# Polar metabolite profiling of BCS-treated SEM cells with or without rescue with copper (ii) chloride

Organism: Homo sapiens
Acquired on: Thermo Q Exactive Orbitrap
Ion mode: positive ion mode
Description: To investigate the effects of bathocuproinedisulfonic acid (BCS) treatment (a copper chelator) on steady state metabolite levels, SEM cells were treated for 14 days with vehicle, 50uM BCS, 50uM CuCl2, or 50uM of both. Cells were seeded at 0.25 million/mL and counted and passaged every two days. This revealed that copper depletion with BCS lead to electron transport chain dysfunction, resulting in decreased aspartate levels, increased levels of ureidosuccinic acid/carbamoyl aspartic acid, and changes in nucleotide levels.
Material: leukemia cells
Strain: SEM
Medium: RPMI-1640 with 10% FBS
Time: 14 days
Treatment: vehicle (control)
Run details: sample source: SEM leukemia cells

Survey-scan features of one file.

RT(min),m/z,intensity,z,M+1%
18.54,876.268,3.3e5,-,-
18.54,316.919,3.3e5,-,-
18.54,655.327,2.9e5,-,-
18.54,613.335,2.8e5,-,-
18.54,801.308,2.8e5,-,-
18.54,770.304,2.7e5,-,-
18.54,949.261,2.7e5,-,-
18.54,845.267,2.5e5,-,-
18.54,789.813,2.3e5,-,-
18.54,356.912,2.0e5,-,-
18.54,834.281,1.9e5,2,100
18.54,70.315,1.9e5,-,-
18.54,462.876,1.7e5,-,-
18.54,360.895,1.6e5,-,-
18.54,562.328,1.5e5,-,-
18.54,312.907,1.5e5,-,-
18.54,107.070,1.4e5,-,-
18.54,72.757,1.3e5,-,-
18.54,277.136,9.0e4,-,-
18.57,687.795,7.2e5,-,-
18.57,667.790,7.0e5,-,-
18.57,948.758,6.7e5,-,-
18.57,559.853,6.5e5,-,-
18.57,572.802,5.9e5,-,-
18.57,477.845,5.5e5,-,-
18.57,393.862,5.1e5,-,-
18.57,663.844,5.0e5,-,-
18.57,740.780,4.6e5,-,-
18.57,781.297,4.5e5,2,51
18.57,762.757,4.1e5,-,-
18.57,84.963,3.8e5,-,-
18.57,447.346,3.8e5,-,-
18.57,689.768,3.7e5,-,-
18.57,697.316,3.1e5,2,72
18.57,750.295,3.0e5,-,-
18.57,666.318,2.8e5,-,-
18.57,792.288,2.7e5,2,61
18.57,739.308,2.7e5,-,-
18.57,907.271,2.7e5,2,152
18.57,635.317,2.7e5,-,-
18.57,455.863,2.6e5,-,-
18.57,504.849,2.4e5,-,-
18.57,938.274,2.3e5,-,-
18.57,675.332,2.1e5,-,-
18.57,929.254,2.1e5,-,-
18.57,73.196,2.0e5,-,-
18.57,509.347,2.0e5,-,-
18.57,75.200,2.0e5,-,-
18.57,142.967,1.9e5,-,-
18.57,248.931,1.8e5,-,-
18.57,972.715,1.7e5,-,-
18.57,593.329,1.7e5,-,-
18.57,918.262,1.7e5,-,-
18.57,292.908,1.5e5,-,-
18.57,352.899,1.3e5,-,-
18.57,100.752,1.3e5,-,-
18.57,150.128,1.1e5,-,-
18.59,274.926,7.3e5,-,-
18.59,917.762,7.2e5,-,-
18.59,866.751,6.4e5,-,-
18.59,128.245,4.3e5,-,-
18.59,910.717,4.2e5,-,-
18.59,129.667,4.0e5,-,-
18.59,888.733,3.8e5,-,-
18.59,602.347,3.7e5,-,-
18.59,624.326,3.3e5,2,54
18.59,173.078,2.9e5,-,-
18.59,616.810,2.7e5,-,-
18.59,571.345,2.7e5,-,-
18.59,837.719,2.6e5,-,-
18.59,217.104,2.5e5,-,-
18.59,542.321,2.5e5,-,-
18.59,527.886,2.4e5,-,-
18.59,72.758,2.4e5,-,-
18.59,887.262,2.2e5,-,-
18.59,885.289,1.9e5,2,141
18.59,111.117,1.5e5,-,-
18.59,88.978,1.3e5,-,-
18.59,194.116,1.2e5,-,-
18.61,959.750,6.1e5,-,-
18.61,954.677,4.9e5,-,-
18.61,939.746,4.6e5,-,-
18.61,170.950,4.3e5,-,-
18.61,815.743,4.1e5,-,-
18.61,413.264,3.6e5,-,-
18.61,793.759,3.1e5,-,-
18.61,719.298,3.0e5,-,-
18.61,582.338,3.0e5,2,76
18.61,102.974,3.0e5,-,-
18.61,633.344,2.7e5,-,-
18.61,877.741,2.6e5,-,-
18.61,422.883,2.5e5,-,-
18.61,783.771,2.4e5,-,-
18.61,215.125,2.3e5,-,-
18.61,846.739,2.1e5,-,-
18.61,708.808,1.9e5,-,-
18.61,98.984,1.6e5,-,-
18.64,332.915,3.1e5,-,-
18.64,908.742,3.0e5,-,-
18.64,835.753,2.7e5,-,-
18.64,359.895,2.4e5,-,-
18.64,532.832,2.3e5,-,-
18.64,166.975,2.0e5,-,-
18.64,941.712,2.0e5,-,-
18.64,773.749,2.0e5,-,-
18.64,666.819,1.8e5,-,-
18.64,814.271,1.5e5,-,-
18.64,209.972,1.5e5,-,-
18.66,212.033,4.0e5,-,-
18.66,919.735,2.1e5,-,-
18.66,171.099,1.4e5,-,-
18.66,128.928,1.4e5,-,-
18.66,254.932,1.2e5,-,-
18.69,128.970,2.7e5,-,-
18.69,213.160,1.8e5,-,-
18.69,226.936,1.6e5,-,-
18.69,250.949,1.6e5,-,-
18.69,112.087,1.4e5,-,-
18.69,918.764,1.0e5,-,-
18.71,304.247,2.3e5,-,-
18.71,120.056,1.7e5,-,-
18.71,206.943,1.5e5,-,-
18.71,531.815,1.1e5,-,-
18.71,195.087,9.8e4,-,-
18.74,484.894,2.9e5,-,-
18.74,128.964,2.6e5,-,-
18.74,249.185,1.6e5,-,-
18.74,123.055,1.3e5,-,-
18.74,151.112,1.1e5,-,-
18.74,233.175,1.1e5,-,-
18.74,111.055,8.8e4,-,-
18.74,116.071,7.2e4,-,-
18.76,315.174,1.7e5,-,-
18.76,162.929,1.3e5,-,-
18.76,191.128,1.3e5,-,-
18.76,177.055,1.3e5,-,-
18.76,80.049,9.2e4,-,-
18.76,228.232,8.8e4,-,-
18.76,395.993,8.6e4,-,-
18.76,961.724,8.4e4,-,-
18.78,202.921,2.4e5,-,-
18.78,175.090,1.2e5,-,-
18.78,296.050,1.1e5,-,-
18.78,169.122,1.1e5,-,-
18.78,141.091,1.1e5,-,-
18.78,181.122,7.7e4,-,-
18.78,124.087,7.2e4,-,-
18.81,140.971,6.4e5,-,-
18.81,186.944,1.6e5,-,-
18.81,117.091,1.3e5,-,-
18.81,153.091,1.1e5,-,-
18.81,415.008,1.1e5,-,-
18.81,89.060,1.0e5,-,-
18.81,186.149,6.5e4,-,-
18.81,127.112,6.4e4,-,-
18.81,416.000,5.9e4,-,-
18.83,287.221,1.5e5,-,-
18.83,115.095,1.1e5,-,-
18.83,536.165,8.3e4,-,-
18.83,119.085,8.2e4,-,-
18.83,223.064,6.6e4,-,-
18.86,237.169,9.4e4,-,-
18.86,142.086,8.4e4,-,-
18.86,130.159,8.2e4,-,-
18.86,87.092,7.0e4,-,-
18.86,159.113,6.9e4,-,-
18.86,121.028,6.5e4,-,-
18.86,830.774,6.2e4,-,-
18.88,218.949,1.0e5,-,-
18.88,280.162,9.4e4,-,-
18.88,129.102,8.9e4,-,-
18.88,788.783,8.6e4,-,-
18.88,73.065,7.5e4,-,-
18.88,203.223,7.2e4,-,-
18.88,185.128,6.9e4,-,-
18.88,777.790,6.4e4,-,-
18.88,400.242,6.0e4,-,-
18.88,177.112,6.0e4,-,-
18.91,183.102,8.3e4,-,-
18.91,136.076,7.3e4,-,-
18.91,109.101,6.9e4,-,-
18.91,160.133,6.6e4,-,-
18.91,651.821,6.4e4,-,-
18.91,715.793,5.6e4,-,-
18.93,280.136,1.5e5,-,-
18.93,252.890,1.2e5,-,-
18.93,714.762,1.1e5,-,-
18.93,674.741,1.0e5,-,-
18.93,84.911,9.5e4,-,-
18.93,608.776,8.1e4,-,-
18.93,589.823,7.6e4,-,-
18.93,798.744,6.8e4,-,-
18.93,130.086,6.8e4,-,-
18.93,872.763,5.9e4,-,-
18.93,144.921,5.7e4,-,-
18.93,198.112,5.6e4,-,-
18.96,396.846,6.3e5,-,-
18.96,462.819,4.6e5,-,-
18.96,502.812,2.7e5,-,-
18.96,568.782,2.4e5,-,-
